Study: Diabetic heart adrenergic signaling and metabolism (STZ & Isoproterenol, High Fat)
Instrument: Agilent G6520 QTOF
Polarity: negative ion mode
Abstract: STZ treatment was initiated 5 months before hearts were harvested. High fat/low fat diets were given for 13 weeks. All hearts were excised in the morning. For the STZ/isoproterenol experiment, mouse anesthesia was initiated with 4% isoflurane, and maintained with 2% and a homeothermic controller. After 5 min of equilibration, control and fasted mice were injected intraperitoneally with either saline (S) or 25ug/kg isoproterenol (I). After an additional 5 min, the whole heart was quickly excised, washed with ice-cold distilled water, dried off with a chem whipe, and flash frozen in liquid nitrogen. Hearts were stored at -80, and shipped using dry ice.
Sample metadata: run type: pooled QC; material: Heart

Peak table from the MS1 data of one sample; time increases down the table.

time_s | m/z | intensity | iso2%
861 | 663.080 | 9.3e2 | -
862 | 562.014 | 2.7e3 | -
862 | 523.057 | 1.6e3 | -
863 | 487.081 | 3.7e3 | -
863 | 525.040 | 2.2e3 | -
863 | 722.017 | 1.5e3 | -
863 | 247.031 | 1.0e3 | -
864 | 662.076 | 3.6e3 | -
864 | 487.261 | 2.0e3 | -
864 | 736.008 | 2.0e3 | 99
864 | 651.916 | 8.5e2 | -
865 | 247.029 | 9.8e2 | -
865 | 249.015 | 9.5e2 | -
866 | 60.989 | 1.8e3 | -
866 | 503.255 | 1.0e3 | -
866 | 720.032 | 9.2e2 | -
866 | 136.928 | 9.2e2 | -
868 | 154.934 | 3.1e3 | -
869 | 248.960 | 8.9e2 | -
871 | 238.847 | 1.5e3 | -
871 | 292.813 | 1.4e3 | -
871 | 198.941 | 9.4e2 | -
872 | 72.965 | 1.2e3 | -
873 | 253.036 | 1.2e3 | -
876 | 443.112 | 1.1e3 | -
878 | 407.261 | 1.1e3 | -
880 | 134.884 | 1.0e3 | -
881 | 294.811 | 1.2e3 | -
881 | 345.072 | 9.2e2 | -
882 | 280.220 | 1.1e3 | -
882 | 443.116 | 8.5e2 | -
883 | 278.834 | 1.2e3 | -
883 | 210.991 | 1.0e3 | -
886 | 140.931 | 8.3e2 | -
887 | 116.953 | 1.5e3 | -
887 | 938.966 | 8.6e2 | -
889 | 807.962 | 2.3e3 | -
889 | 405.136 | 8.9e2 | -
891 | 260.868 | 9.8e2 | -
894 | 245.074 | 3.5e3 | -
894 | 294.808 | 9.5e2 | -
894 | 342.810 | 8.2e2 | -
895 | 156.904 | 1.1e3 | -
895 | 222.878 | 9.6e2 | -
896 | 399.014 | 1.6e3 | -
896 | 146.037 | 1.2e3 | -
897 | 325.010 | 1.0e3 | -
901 | 276.977 | 1.6e3 | -
901 | 249.023 | 9.0e2 | -
902 | 461.255 | 1.1e3 | -
902 | 515.263 | 1.1e3 | -
903 | 261.003 | 1.0e3 | -
904 | 136.927 | 1.3e3 | -
906 | 247.031 | 1.2e3 | -
912 | 461.260 | 1.2e3 | -
913 | 222.876 | 8.3e2 | -
918 | 272.044 | 1.7e3 | -
920 | 289.101 | 4.3e3 | -
921 | 482.990 | 2.9e3 | -
922 | 467.015 | 1.9e3 | -
924 | 470.236 | 1.2e3 | -
924 | 132.928 | 1.1e3 | -
924 | 388.111 | 1.1e3 | -
924 | 425.054 | 8.3e2 | -
925 | 387.101 | 2.9e3 | -
925 | 513.270 | 9.7e2 | -
925 | 447.254 | 9.6e2 | -
927 | 146.036 | 1.1e3 | -
928 | 122.960 | 1.4e3 | -
929 | 207.059 | 1.7e3 | -
931 | 449.270 | 8.3e2 | -
931 | 517.262 | 8.2e2 | -
932 | 529.264 | 8.7e2 | -
934 | 249.020 | 9.4e2 | -
935 | 249.023 | 1.1e3 | -
936 | 228.087 | 1.0e3 | -
936 | 938.968 | 8.2e2 | -
937 | 272.075 | 4.5e3 | -
937 | 182.048 | 3.5e3 | -
937 | 122.972 | 2.0e3 | -
937 | 244.047 | 9.9e2 | -
938 | 96.963 | 2.4e3 | -
938 | 489.257 | 1.7e3 | -
938 | 346.017 | 1.3e3 | -
938 | 218.024 | 8.7e2 | -
939 | 288.053 | 1.0e3 | -
941 | 308.061 | 4.5e3 | -
941 | 242.066 | 2.2e3 | -
941 | 134.887 | 1.5e3 | -
941 | 167.027 | 1.2e3 | -
941 | 515.263 | 1.2e3 | -
941 | 365.999 | 1.1e3 | -
942 | 78.953 | 1.6e3 | -
942 | 95.955 | 1.1e3 | -
942 | 381.972 | 9.9e2 | -
943 | 470.234 | 1.4e3 | -
943 | 513.277 | 1.0e3 | -
943 | 488.257 | 9.0e2 | -
943 | 254.061 | 8.5e2 | -
944 | 345.062 | 1.6e3 | -
944 | 143.038 | 1.5e3 | -
944 | 461.254 | 1.3e3 | -
945 | 258.909 | 1.2e3 | -
946 | 122.975 | 2.1e3 | -
946 | 401.973 | 8.7e2 | -
948 | 345.069 | 1.6e3 | -
948 | 116.950 | 1.2e3 | -
948 | 472.230 | 1.0e3 | -
948 | 447.252 | 1.0e3 | -
948 | 145.052 | 1.0e3 | -
949 | 122.971 | 1.6e3 | -
950 | 473.256 | 9.1e2 | -
951 | 325.010 | 1.9e3 | -
952 | 255.063 | 9.4e2 | -
956 | 247.030 | 2.1e3 | -
956 | 258.907 | 1.5e3 | -
957 | 503.254 | 1.1e3 | -
958 | 280.222 | 1.2e3 | -
959 | 274.040 | 1.4e3 | -
960 | 513.270 | 9.4e2 | -
961 | 470.238 | 1.3e3 | -
961 | 249.018 | 8.9e2 | -
965 | 282.236 | 8.2e2 | -
966 | 983.965 | 1.8e3 | -
967 | 959.943 | 1.2e3 | -
967 | 991.914 | 8.8e2 | -
968 | 714.139 | 1.4e3 | -
968 | 463.252 | 8.2e2 | -
968 | 501.244 | 8.2e2 | -
969 | 345.074 | 1.4e3 | -
969 | 194.897 | 1.1e3 | -
969 | 513.277 | 9.1e2 | -
969 | 447.257 | 8.2e2 | -
970 | 256.223 | 9.8e2 | -
971 | 1112.949 | 1.0e3 | -
975 | 274.039 | 1.2e3 | -
975 | 161.986 | 1.0e3 | -
975 | 434.275 | 8.8e2 | -
976 | 78.953 | 2.3e3 | -
976 | 197.957 | 1.1e3 | -
977 | 134.886 | 1.2e3 | -
981 | 249.024 | 8.7e2 | -
983 | 196.896 | 8.3e2 | -
985 | 488.262 | 9.8e2 | -
989 | 461.255 | 1.5e3 | -
990 | 327.004 | 8.4e2 | -
991 | 198.945 | 1.4e3 | -
991 | 515.266 | 1.0e3 | -
994 | 714.141 | 2.0e3 | -
994 | 828.961 | 1.4e3 | -
994 | 503.254 | 1.0e3 | -
996 | 174.945 | 8.2e2 | -
997 | 489.255 | 1.4e3 | -
997 | 214.905 | 9.0e2 | -
997 | 715.141 | 8.2e2 | -
998 | 249.023 | 8.2e2 | -
1004 | 207.058 | 1.9e3 | -
1004 | 234.911 | 1.5e3 | -
1005 | 248.960 | 9.8e2 | -
1005 | 488.264 | 9.4e2 | -
1006 | 120.030 | 8.6e2 | -
1008 | 487.263 | 2.4e3 | -
1008 | 292.876 | 1.0e3 | -
1009 | 959.940 | 1.1e3 | -
1012 | 461.258 | 1.4e3 | -
1012 | 470.238 | 1.2e3 | -
1013 | 463.254 | 8.5e2 | -
1015 | 327.009 | 9.4e2 | -
1015 | 268.888 | 9.2e2 | -
1017 | 141.007 | 9.2e2 | -
1020 | 513.274 | 9.8e2 | -
1020 | 503.257 | 8.3e2 | -
1021 | 282.239 | 8.4e2 | -
1024 | 132.928 | 8.8e2 | -
1024 | 449.277 | 8.8e2 | -
1025 | 268.888 | 8.3e2 | -
1035 | 156.934 | 8.9e2 | -
1036 | 463.252 | 9.9e2 | -
1040 | 194.897 | 1.4e3 | -
1040 | 434.279 | 1.1e3 | -
1040 | 1112.950 | 9.3e2 | -
1042 | 501.245 | 8.5e2 | -
1042 | 249.023 | 8.5e2 | -
1043 | 280.223 | 1.1e3 | -
1043 | 174.981 | 8.9e2 | -
1048 | 283.248 | 1.7e3 | -
1050 | 247.027 | 1.2e3 | -
1050 | 515.265 | 9.0e2 | -
1050 | 132.926 | 8.1e2 | -
1052 | 581.344 | 8.8e2 | -
1053 | 248.961 | 1.1e3 | -
1054 | 307.065 | 1.1e3 | -
1055 | 194.897 | 1.4e3 | -
1056 | 247.030 | 1.4e3 | -
1057 | 489.259 | 1.4e3 | -
1058 | 201.014 | 9.5e2 | -
1061 | 116.949 | 1.4e3 | -
1063 | 503.250 | 8.6e2 | -
1063 | 249.024 | 8.5e2 | -
1064 | 268.889 | 1.1e3 | -
1067 | 390.236 | 9.6e2 | -
1069 | 325.009 | 1.6e3 | -
1069 | 156.935 | 1.2e3 | -
1074 | 256.225 | 1.0e3 | -
1074 | 463.252 | 1.0e3 | -
1075 | 407.263 | 2.8e3 | -
1075 | 122.961 | 1.5e3 | -
1075 | 203.056 | 1.0e3 | -
1076 | 283.250 | 1.8e3 | -
1076 | 257.913 | 9.4e2 | -
1078 | 194.897 | 1.9e3 | -
1079 | 247.027 | 1.2e3 | -
1079 | 275.207 | 8.3e2 | -
1080 | 217.071 | 1.3e3 | -
1081 | 217.075 | 1.4e3 | -
1081 | 268.888 | 1.1e3 | -
1081 | 327.006 | 8.6e2 | -
1083 | 364.872 | 1.4e3 | -
1083 | 247.031 | 1.2e3 | -
1083 | 134.885 | 1.1e3 | -
1083 | 488.262 | 8.3e2 | -
1084 | 461.252 | 1.7e3 | -
1084 | 364.875 | 1.5e3 | -
1085 | 449.271 | 1.1e3 | -
1085 | 156.935 | 9.7e2 | -
1087 | 134.887 | 8.3e2 | -
1088 | 229.071 | 2.3e3 | -
1088 | 245.100 | 9.6e2 | -
1089 | 433.277 | 3.1e3 | -
1091 | 234.910 | 3.0e3 | -
1091 | 447.255 | 1.2e3 | -
1091 | 194.899 | 1.2e3 | -
1092 | 447.045 | 1.3e3 | -
1092 | 196.895 | 1.1e3 | -
1093 | 252.042 | 3.3e3 | -
1093 | 233.912 | 3.3e3 | -
1094 | 210.920 | 2.6e3 | -
1094 | 390.237 | 8.5e2 | -
1095 | 156.937 | 8.6e2 | -
1097 | 253.037 | 3.5e3 | -
1097 | 352.066 | 1.2e3 | -
1098 | 938.967 | 1.1e3 | -
1098 | 366.869 | 8.8e2 | -
1099 | 320.062 | 1.4e3 | -
1100 | 319.066 | 2.6e3 | -
1100 | 287.897 | 1.3e3 | -
1101 | 214.904 | 1.7e3 | -
1101 | 155.937 | 8.3e2 | -
1102 | 280.224 | 9.3e2 | -
1102 | 259.109 | 8.3e2 | -
1103 | 116.951 | 1.3e3 | -
1104 | 245.101 | 1.5e3 | -
1105 | 112.981 | 1.9e3 | -
1105 | 196.892 | 1.4e3 | -
1105 | 231.085 | 1.3e3 | -
1105 | 340.044 | 9.2e2 | -
1105 | 275.097 | 9.2e2 | -
1106 | 603.938 | 1.4e3 | -
1106 | 174.945 | 1.1e3 | -
1107 | 288.895 | 3.9e3 | -
1107 | 173.947 | 1.3e3 | -
1110 | 310.887 | 1.6e3 | -
1110 | 156.934 | 1.0e3 | -
1110 | 408.263 | 8.7e2 | -
1112 | 377.122 | 8.8e2 | -
1113 | 309.087 | 1.7e3 | -
1113 | 245.993 | 1.0e3 | -
1113 | 243.089 | 9.3e2 | -
1113 | 345.085 | 8.2e2 | -
1115 | 292.877 | 2.8e3 | -
1115 | 245.087 | 1.4e3 | -
1115 | 233.067 | 1.2e3 | -
1117 | 231.054 | 2.4e3 | -
1117 | 449.269 | 9.9e2 | -
1117 | 503.255 | 9.4e2 | -
1119 | 71.009 | 2.8e3 | -
1119 | 59.010 | 1.3e3 | -
1121 | 218.055 | 4.4e3 | -
1121 | 463.251 | 1.2e3 | -
1122 | 194.901 | 1.1e3 | -
1122 | 635.094 | 9.9e2 | -
1123 | 156.021 | 1.1e3 | -
1123 | 322.028 | 1.1e3 | -
1124 | 203.050 | 3.8e3 | -
1124 | 88.034 | 1.8e3 | -
1124 | 176.035 | 1.4e3 | -
1124 | 134.885 | 9.0e2 | -
1125 | 114.012 | 1.8e3 | -
1126 | 189.053 | 1.2e3 | -
1127 | 628.031 | 3.9e3 | -
1127 | 629.105 | 2.2e3 | -
1127 | 112.038 | 1.2e3 | -
1127 | 247.030 | 8.9e2 | -
1128 | 644.004 | 2.7e3 | -
1128 | 336.882 | 1.1e3 | -
1129 | 828.961 | 1.5e3 | -
1129 | 191.045 | 8.1e2 | -
1130 | 161.036 | 3.2e3 | -
1131 | 82.060 | 4.2e3 | -
1131 | 145.042 | 3.1e3 | -
1131 | 126.048 | 2.3e3 | -
1131 | 103.033 | 2.2e3 | -
1131 | 250.991 | 2.2e3 | -
1131 | 328.966 | 1.8e3 | -
1131 | 177.029 | 1.4e3 | -
1131 | 413.094 | 1.1e3 | -
1132 | 564.039 | 1.0e3 | -
1132 | 357.074 | 9.6e2 | -
1132 | 477.058 | 8.3e2 | -
1133 | 536.046 | 1.5e3 | -
1133 | 131.026 | 1.2e3 | -
1134 | 173.072 | 2.9e3 | -
1134 | 159.055 | 1.2e3 | -
1135 | 288.027 | 1.6e3 | -
1137 | 300.034 | 4.2e3 | -
1137 | 256.223 | 9.1e2 | -
1138 | 600.087 | 4.1e3 | -
1138 | 235.979 | 3.5e3 | -
1138 | 313.954 | 2.0e3 | -
1138 | 174.960 | 1.8e3 | -
1138 | 157.002 | 1.5e3 | -
1138 | 190.963 | 8.5e2 | -
1139 | 349.006 | 4.0e3 | -
1139 | 154.985 | 3.6e3 | -
1139 | 278.024 | 3.0e3 | -
1139 | 386.952 | 2.8e3 | -
1139 | 565.025 | 2.7e3 | -
1139 | 572.056 | 1.5e3 | -
1139 | 170.958 | 1.5e3 | -
1139 | 138.981 | 1.2e3 | -
1139 | 348.012 | 8.9e2 | -
1139 | 310.977 | 8.3e2 | -
1140 | 159.001 | 3.7e3 | -
1140 | 170.960 | 1.4e3 | -
1140 | 136.020 | 1.4e3 | -
1140 | 158.004 | 1.1e3 | -
1140 | 201.102 | 9.8e2 | -
1141 | 136.976 | 1.8e3 | -
1141 | 74.019 | 1.6e3 | -
1141 | 240.989 | 1.0e3 | -
1142 | 542.047 | 1.2e3 | -
1143 | 138.976 | 1.4e3 | -
1143 | 215.115 | 1.1e3 | -
1144 | 72.987 | 1.4e3 | -
1146 | 449.271 | 1.1e3 | -
1147 | 198.943 | 2.3e3 | -
1147 | 434.278 | 1.1e3 | -
1147 | 463.254 | 1.0e3 | -
1150 | 395.070 | 2.7e3 | -
1151 | 598.011 | 2.4e3 | -
1153 | 316.952 | 1.3e3 | -
1153 | 288.895 | 1.3e3 | -
1153 | 568.045 | 1.0e3 | -
1154 | 338.050 | 2.8e3 | -
1154 | 261.027 | 2.3e3 | -
1154 | 194.986 | 1.8e3 | -
1154 | 210.921 | 1.1e3 | -
1154 | 481.082 | 1.1e3 | -
1154 | 354.045 | 9.9e2 | -
1155 | 231.012 | 4.4e3 | -
1155 | 310.998 | 8.5e2 | -
1156 | 243.015 | 3.4e3 | -
1156 | 286.954 | 2.8e3 | -
1156 | 480.991 | 2.4e3 | -
1156 | 332.968 | 1.3e3 | -
1156 | 194.899 | 1.3e3 | -
1156 | 496.963 | 8.8e2 | -
1157 | 462.926 | 3.4e3 | -
1157 | 444.914 | 1.8e3 | -
1157 | 392.932 | 1.8e3 | -
1157 | 198.942 | 1.6e3 | -
1157 | 410.944 | 1.3e3 | -
1157 | 463.923 | 8.4e2 | -
1158 | 78.953 | 3.6e3 | -
1158 | 305.031 | 1.3e3 | -
1158 | 438.962 | 1.1e3 | -
1158 | 536.073 | 1.1e3 | -
1158 | 1035.963 | 8.1e2 | -
1159 | 422.991 | 2.3e3 | -
1159 | 351.040 | 1.8e3 | -
1159 | 618.061 | 1.1e3 | -
1159 | 371.000 | 1.0e3 | -
1160 | 587.084 | 2.0e3 | -
1160 | 380.957 | 1.3e3 | -
1160 | 424.954 | 1.3e3 | -
1160 | 230.949 | 1.0e3 | -
1160 | 272.873 | 8.9e2 | -
1161 | 300.034 | 4.2e3 | -
1161 | 529.080 | 2.2e3 | -
1161 | 364.989 | 2.1e3 | -
1161 | 274.966 | 9.6e2 | -
1161 | 252.940 | 9.3e2 | -
1162 | 208.940 | 2.6e3 | -
1162 | 822.073 | 1.7e3 | -
1162 | 452.996 | 1.1e3 | -
1162 | 402.982 | 1.1e3 | -
1162 | 334.932 | 9.1e2 | -
1163 | 386.914 | 2.9e3 | 19
1163 | 404.920 | 2.9e3 | -
1163 | 437.040 | 2.0e3 | -
